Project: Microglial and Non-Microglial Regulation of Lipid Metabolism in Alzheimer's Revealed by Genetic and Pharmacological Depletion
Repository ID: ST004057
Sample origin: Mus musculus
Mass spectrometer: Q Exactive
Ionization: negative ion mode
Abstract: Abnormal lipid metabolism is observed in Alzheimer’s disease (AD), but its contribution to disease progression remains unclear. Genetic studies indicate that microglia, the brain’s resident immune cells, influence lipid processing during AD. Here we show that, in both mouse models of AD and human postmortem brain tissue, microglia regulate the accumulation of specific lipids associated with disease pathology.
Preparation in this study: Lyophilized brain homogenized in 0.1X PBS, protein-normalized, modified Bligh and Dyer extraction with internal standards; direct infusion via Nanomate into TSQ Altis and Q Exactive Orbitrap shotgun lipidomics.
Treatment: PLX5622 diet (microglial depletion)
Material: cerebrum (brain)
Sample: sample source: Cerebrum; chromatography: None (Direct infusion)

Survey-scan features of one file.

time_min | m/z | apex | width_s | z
2.67 | 601.306 | 2.4e4 | 8 | -
2.67 | 825.434 | 2.3e4 | 12 | -
2.67 | 851.429 | 2.2e4 | 9 | -
2.67 | 772.484 | 2.1e4 | 4 | -
2.67 | 934.422 | 1.9e4 | 4 | -
2.68 | 610.951 | 3.2e4 | 6 | -
2.68 | 976.782 | 2.2e4 | 4 | -
2.70 | 773.993 | 2.9e4 | 11 | -
2.70 | 796.511 | 2.5e4 | 8 | -
2.70 | 818.434 | 2.2e4 | 4 | -
2.72 | 910.429 | 4.4e4 | 8 | -
2.72 | 842.432 | 3.6e4 | 16 | -
2.72 | 695.907 | 3.0e4 | 8 | -
2.72 | 573.329 | 2.9e4 | 25 | -
2.72 | 775.437 | 2.7e4 | 13 | -
2.72 | 701.440 | 2.7e4 | 6 | -
2.72 | 994.941 | 2.6e4 | 4 | -
2.72 | 709.339 | 2.2e4 | 6 | -
2.74 | 674.396 | 6.1e4 | 5 | -
2.74 | 812.541 | 5.8e4 | 3 | -
2.74 | 629.337 | 5.6e4 | 5 | -
2.74 | 993.423 | 4.8e4 | 3 | -
2.74 | 665.314 | 4.4e4 | 4 | -
2.74 | 587.318 | 4.2e4 | 6 | -
2.74 | 834.485 | 3.9e4 | 7 | -
2.74 | 835.586 | 3.8e4 | 9 | -
2.74 | 678.402 | 3.6e4 | 4 | -
2.74 | 553.279 | 3.6e4 | 17 | -
2.74 | 744.553 | 3.4e4 | 5 | -
2.74 | 727.545 | 3.3e4 | 4 | -
2.74 | 749.530 | 3.2e4 | 8 | -
2.74 | 821.544 | 3.0e4 | 12 | -
2.74 | 571.259 | 2.6e4 | 9 | -
2.74 | 568.450 | 2.4e4 | 5 | -
2.74 | 989.088 | 2.4e4 | 11 | -
2.74 | 838.539 | 2.4e4 | 6 | -
2.74 | 892.616 | 2.1e4 | 4 | -
2.75 | 983.917 | 4.7e4 | 8 | -
2.75 | 843.933 | 2.7e4 | 17 | -
2.75 | 906.925 | 2.6e4 | 4 | -
2.75 | 607.471 | 2.3e4 | 12 | -
2.75 | 796.939 | 2.2e4 | 5 | -
2.78 | 566.521 | 2.0e4 | 7 | -
2.78 | 568.968 | 1.7e4 | 3 | -
2.79 | 812.541 | 3.6e4 | 3 | -
2.79 | 822.525 | 2.1e4 | 10 | -
2.80 | 813.732 | 3.6e4 | 21 | -
2.80 | 660.387 | 3.3e4 | 5 | -
2.80 | 695.907 | 2.1e4 | 6 | -
2.80 | 753.851 | 1.6e4 | 4 | -
2.81 | 721.860 | 1.6e4 | 4 | -
2.82 | 863.609 | 2.2e4 | 10 | -
2.82 | 876.621 | 2.0e4 | 3 | -
2.84 | 568.438 | 4.8e4 | 23 | -
2.84 | 757.935 | 3.3e4 | 7 | -
2.84 | 888.848 | 2.9e4 | 24 | -
2.84 | 812.443 | 2.4e4 | 6 | -
2.84 | 730.948 | 2.2e4 | 8 | -
2.84 | 812.578 | 2.0e4 | 5 | -
2.84 | 620.864 | 1.7e4 | 8 | -
2.84 | 759.464 | 6.5e4 | 10 | 1
2.84 | 577.261 | 6.4e4 | 21 | -
2.84 | 791.936 | 6.0e4 | 3 | -
2.84 | 578.273 | 5.6e4 | 10 | 1
2.84 | 621.287 | 5.6e4 | 10 | -
2.84 | 709.369 | 5.5e4 | 11 | 1
2.84 | 764.521 | 5.4e4 | 3 | -
2.84 | 659.548 | 5.2e4 | 5 | -
2.84 | 786.391 | 4.8e4 | 10 | -
2.84 | 812.540 | 4.7e4 | 4 | -
2.84 | 738.502 | 4.1e4 | 8 | -
2.84 | 743.940 | 4.1e4 | 2 | -
2.84 | 802.558 | 4.1e4 | 14 | -
2.84 | 581.293 | 3.6e4 | 16 | -
2.84 | 733.413 | 3.4e4 | 5 | -
2.84 | 774.526 | 3.4e4 | 26 | -
2.84 | 587.290 | 3.4e4 | 13 | -
2.84 | 976.782 | 3.0e4 | 6 | -
2.84 | 608.283 | 2.8e4 | 11 | -
2.84 | 585.274 | 2.8e4 | 5 | -
2.84 | 727.545 | 2.8e4 | 27 | -
2.84 | 801.433 | 2.8e4 | 13 | -
2.84 | 844.890 | 2.6e4 | 6 | -
2.84 | 718.441 | 2.6e4 | 3 | -
2.84 | 679.358 | 2.4e4 | 13 | -
2.84 | 683.937 | 2.2e4 | 4 | -
2.85 | 723.476 | 3.3e4 | 12 | -
2.85 | 815.562 | 3.1e4 | 13 | -
2.85 | 694.672 | 2.8e4 | 4 | -
2.85 | 568.450 | 2.7e4 | 4 | -
2.85 | 892.616 | 1.9e4 | 4 | -
2.88 | 825.434 | 2.6e4 | 5 | -
2.88 | 786.704 | 2.1e4 | 5 | -
2.88 | 568.967 | 1.6e4 | 9 | -
2.89 | 721.861 | 2.1e4 | 7 | -
2.90 | 794.568 | 2.1e4 | 3 | -
2.91 | 575.466 | 6.6e4 | 6 | -
2.91 | 812.541 | 5.7e4 | 8 | -
2.91 | 835.586 | 4.5e4 | 6 | -
2.91 | 808.568 | 4.4e4 | 6 | -
